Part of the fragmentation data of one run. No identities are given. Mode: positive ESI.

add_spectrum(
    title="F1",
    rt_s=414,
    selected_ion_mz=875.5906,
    peakList=[
    (86.079, 4),
    (155.058, 5),
    (180.036, 4),
    (186.826, 5),
    (191.172, 4),
    (198.046, 5),
    (201.791, 4),
    (233.899, 5),
    (237.001, 5),
    (240.229, 5),
    (244.115, 5),
    (266.275, 6),
    (267.280, 6),
    (284.283, 7),
    (285.293, 5),
    (298.271, 7),
    (303.228, 5),
    (337.142, 5),
    (370.273, 5),
    (395.247, 6),
    (417.254, 4),
    (420.279, 14),
    (438.066, 5),
    (438.294, 100),
    (439.295, 40),
    (439.340, 4),
    (440.308, 5),
    (441.976, 5),
    (482.263, 8),
    (544.337, 18),
    (554.056, 5),
    (597.848, 4),
    (629.346, 5),
    (661.371, 5),
    (729.184, 4),
    (730.301, 5)
]
)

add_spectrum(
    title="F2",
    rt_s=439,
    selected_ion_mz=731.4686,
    peakList=[
    (83.992, 17),
    (86.077, 15),
    (97.085, 18),
    (130.069, 15),
    (138.945, 14),
    (160.827, 13),
    (165.119, 17),
    (176.046, 13),
    (184.063, 100),
    (184.092, 13),
    (185.064, 14),
    (194.998, 15),
    (200.133, 25),
    (201.131, 13),
    (228.125, 13),
    (240.217, 13),
    (248.821, 14),
    (268.222, 42),
    (269.216, 18),
    (317.057, 17),
    (337.270, 13),
    (382.266, 35),
    (421.292, 15),
    (441.214, 15),
    (448.333, 22),
    (450.334, 20),
    (467.356, 43),
    (468.352, 30),
    (477.086, 13),
    (495.352, 17),
    (496.353, 20),
    (539.899, 13),
    (547.345, 13),
    (593.342, 13),
    (597.363, 13),
    (640.300, 15)
]
)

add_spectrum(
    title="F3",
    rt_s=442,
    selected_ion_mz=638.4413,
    peakList=[
    (126.165, 11),
    (134.994, 11),
    (143.069, 9),
    (158.191, 8),
    (176.030, 8),
    (177.114, 9),
    (184.062, 100),
    (185.121, 11),
    (197.035, 8),
    (264.990, 10),
    (266.874, 11),
    (268.220, 7),
    (301.124, 8),
    (301.148, 10),
    (302.142, 8),
    (305.128, 7),
    (306.307, 8),
    (317.931, 9),
    (321.236, 10),
    (323.993, 7),
    (337.919, 9),
    (361.281, 9),
    (366.138, 9),
    (445.185, 9),
    (465.238, 17),
    (479.194, 10),
    (481.202, 8),
    (511.267, 9),
    (517.166, 8),
    (517.204, 9),
    (526.286, 19),
    (583.226, 8),
    (584.095, 8),
    (603.358, 10),
    (618.230, 10),
    (638.440, 8)
]
)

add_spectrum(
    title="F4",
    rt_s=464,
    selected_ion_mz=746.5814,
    peakList=[
    (95.072, 11),
    (126.040, 9),
    (131.019, 13),
    (133.074, 11),
    (140.054, 9),
    (160.092, 11),
    (163.997, 9),
    (184.000, 11),
    (184.061, 100),
    (185.062, 10),
    (213.080, 9),
    (242.945, 9),
    (307.181, 9),
    (308.014, 11),
    (339.284, 9),
    (343.213, 9),
    (362.007, 10),
    (365.355, 10),
    (366.141, 13),
    (370.200, 10),
    (386.072, 10),
    (439.303, 10),
    (519.295, 12),
    (524.254, 9),
    (527.303, 12),
    (530.359, 10),
    (538.518, 10),
    (555.259, 8),
    (570.991, 11),
    (603.529, 16),
    (603.654, 12),
    (604.534, 18),
    (607.536, 12),
    (641.845, 10),
    (655.418, 10),
    (744.484, 11)
]
)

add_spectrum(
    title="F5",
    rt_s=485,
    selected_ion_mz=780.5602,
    peakList=[
    (83.065, 8),
    (86.079, 11),
    (146.968, 9),
    (153.978, 9),
    (157.968, 10),
    (184.061, 100),
    (196.846, 7),
    (203.174, 7),
    (307.282, 7),
    (361.271, 10),
    (387.283, 8),
    (388.289, 8),
    (389.298, 8),
    (389.336, 8),
    (393.308, 8),
    (403.279, 11),
    (415.290, 9),
    (420.325, 7),
    (425.230, 7),
    (427.274, 13),
    (439.228, 9),
    (446.108, 10),
    (455.088, 9),
    (515.456, 7),
    (556.505, 8),
    (593.525, 7),
    (595.481, 9),
    (598.504, 8),
    (598.548, 9),
    (599.585, 10),
    (606.570, 7),
    (639.565, 10),
    (640.576, 9),
    (671.290, 9),
    (697.534, 10),
    (720.455, 7)
]
)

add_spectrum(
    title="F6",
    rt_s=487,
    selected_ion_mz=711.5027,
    peakList=[
    (120.969, 6),
    (121.083, 6),
    (134.990, 8),
    (169.793, 5),
    (176.057, 6),
    (184.065, 19),
    (185.061, 8),
    (210.130, 7),
    (251.922, 6),
    (255.965, 7),
    (314.992, 5),
    (319.976, 5),
    (323.196, 9),
    (326.772, 5),
    (339.276, 4),
    (346.040, 5),
    (356.134, 5),
    (365.199, 5),
    (366.126, 5),
    (367.154, 5),
    (367.240, 100),
    (368.244, 34),
    (368.310, 7),
    (370.242, 6),
    (383.969, 7),
    (400.082, 5),
    (463.215, 6),
    (468.011, 6),
    (521.462, 4),
    (522.507, 5),
    (598.859, 5),
    (631.392, 5),
    (632.361, 5),
    (639.460, 5),
    (655.456, 4),
    (697.521, 6)
]
)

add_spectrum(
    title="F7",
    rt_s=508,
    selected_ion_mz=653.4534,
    peakList=[
    (132.972, 5),
    (152.092, 8),
    (167.053, 6),
    (173.942, 6),
    (175.101, 6),
    (179.053, 5),
    (184.062, 6),
    (186.080, 6),
    (194.008, 8),
    (213.147, 7),
    (239.921, 6),
    (248.094, 6),
    (256.127, 5),
    (258.967, 7),
    (262.234, 6),
    (267.114, 10),
    (272.958, 7),
    (284.280, 6),
    (304.018, 6),
    (304.126, 5),
    (312.738, 7),
    (337.101, 5),
    (344.961, 7),
    (347.258, 5),
    (349.146, 5),
    (349.207, 100),
    (350.060, 8),
    (350.210, 46),
    (415.174, 5),
    (463.232, 8),
    (477.320, 5),
    (498.289, 7),
    (509.444, 5),
    (511.456, 5),
    (591.188, 6),
    (628.349, 6)
]
)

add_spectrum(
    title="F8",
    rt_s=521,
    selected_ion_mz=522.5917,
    peakList=[
    (93.049, 16),
    (104.089, 13),
    (117.073, 12),
    (129.064, 9),
    (151.000, 13),
    (165.914, 14),
    (168.020, 9),
    (182.890, 10),
    (183.025, 13),
    (207.083, 15),
    (227.057, 12),
    (241.141, 7),
    (250.240, 9),
    (259.837, 7),
    (260.902, 11),
    (263.832, 10),
    (264.256, 12),
    (273.957, 6),
    (321.069, 14),
    (342.304, 11),
    (348.358, 7),
    (366.270, 15),
    (377.174, 10),
    (379.274, 9),
    (380.277, 6),
    (405.296, 8),
    (436.503, 14),
    (438.898, 10),
    (446.267, 7),
    (463.287, 10),
    (477.242, 10),
    (498.017, 10),
    (503.324, 9),
    (520.242, 9),
    (520.373, 10),
    (522.591, 100)
]
)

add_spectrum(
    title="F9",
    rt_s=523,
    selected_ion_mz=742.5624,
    peakList=[
    (77.049, 7),
    (95.070, 8),
    (127.062, 6),
    (146.972, 9),
    (151.137, 6),
    (184.062, 100),
    (185.063, 14),
    (185.976, 8),
    (212.068, 7),
    (260.938, 7),
    (263.235, 7),
    (267.286, 8),
    (267.309, 7),
    (270.118, 7),
    (311.249, 7),
    (327.128, 6),
    (347.239, 7),
    (351.222, 8),
    (361.141, 7),
    (377.020, 7),
    (404.024, 6),
    (434.197, 9),
    (536.499, 9),
    (544.300, 6),
    (552.512, 6),
    (559.468, 15),
    (601.519, 10),
    (603.537, 22),
    (603.626, 7),
    (604.536, 8),
    (605.545, 11),
    (606.553, 9),
    (681.476, 7),
    (682.490, 8),
    (683.481, 10),
    (740.558, 8)
]
)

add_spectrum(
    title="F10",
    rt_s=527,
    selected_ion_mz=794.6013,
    peakList=[
    (86.075, 7),
    (97.081, 8),
    (117.076, 7),
    (121.087, 8),
    (124.984, 7),
    (146.973, 8),
    (176.052, 9),
    (181.056, 6),
    (184.063, 100),
    (185.064, 19),
    (194.989, 7),
    (226.943, 7),
    (272.026, 6),
    (284.005, 6),
    (327.221, 6),
    (339.286, 11),
    (352.288, 7),
    (387.284, 7),
    (444.154, 7),
    (469.289, 7),
    (575.203, 6),
    (592.518, 8),
    (604.531, 7),
    (605.563, 7),
    (606.556, 9),
    (607.555, 9),
    (608.486, 6),
    (611.517, 9),
    (653.548, 12),
    (655.558, 7),
    (725.538, 9),
    (726.545, 10),
    (735.529, 14),
    (737.461, 7),
    (737.512, 10),
    (794.594, 10)
]
)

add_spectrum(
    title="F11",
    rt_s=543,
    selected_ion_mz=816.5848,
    peakList=[
    (71.958, 8),
    (86.080, 8),
    (146.972, 18),
    (184.061, 100),
    (185.064, 14),
    (196.052, 11),
    (199.137, 8),
    (205.106, 10),
    (207.990, 22),
    (210.035, 9),
    (269.217, 9),
    (292.096, 10),
    (316.947, 8),
    (337.087, 8),
    (347.166, 9),
    (443.128, 8),
    (463.216, 10),
    (488.482, 9),
    (536.096, 8),
    (544.408, 9),
    (551.374, 9),
    (595.033, 8),
    (627.552, 10),
    (629.481, 8),
    (629.541, 20),
    (630.484, 9),
    (630.539, 14),
    (656.575, 8),
    (657.563, 8),
    (675.640, 9),
    (757.503, 15),
    (758.524, 9),
    (759.535, 19),
    (779.396, 8),
    (813.519, 8),
    (816.576, 15)
]
)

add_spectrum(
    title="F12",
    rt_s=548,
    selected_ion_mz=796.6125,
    peakList=[
    (86.075, 5),
    (97.052, 5),
    (97.085, 7),
    (124.984, 5),
    (136.059, 6),
    (137.046, 6),
    (146.970, 9),
    (184.062, 100),
    (185.061, 13),
    (185.134, 6),
    (195.167, 5),
    (204.076, 5),
    (230.084, 5),
    (243.934, 5),
    (249.254, 6),
    (278.159, 5),
    (389.214, 5),
    (437.181, 5),
    (519.249, 5),
    (587.530, 6),
    (591.577, 7),
    (592.082, 5),
    (605.518, 5),
    (611.522, 5),
    (613.547, 5),
    (655.581, 5),
    (657.577, 7),
    (665.938, 5),
    (666.484, 6),
    (725.548, 5),
    (734.524, 6),
    (735.526, 8),
    (741.519, 5),
    (793.602, 5),
    (794.605, 12),
    (796.614, 6)
]
)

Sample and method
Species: Homo sapiens
Instrument: maXis
This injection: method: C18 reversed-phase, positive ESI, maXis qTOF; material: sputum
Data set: Cross Sectional CF Sputum Samples
Repository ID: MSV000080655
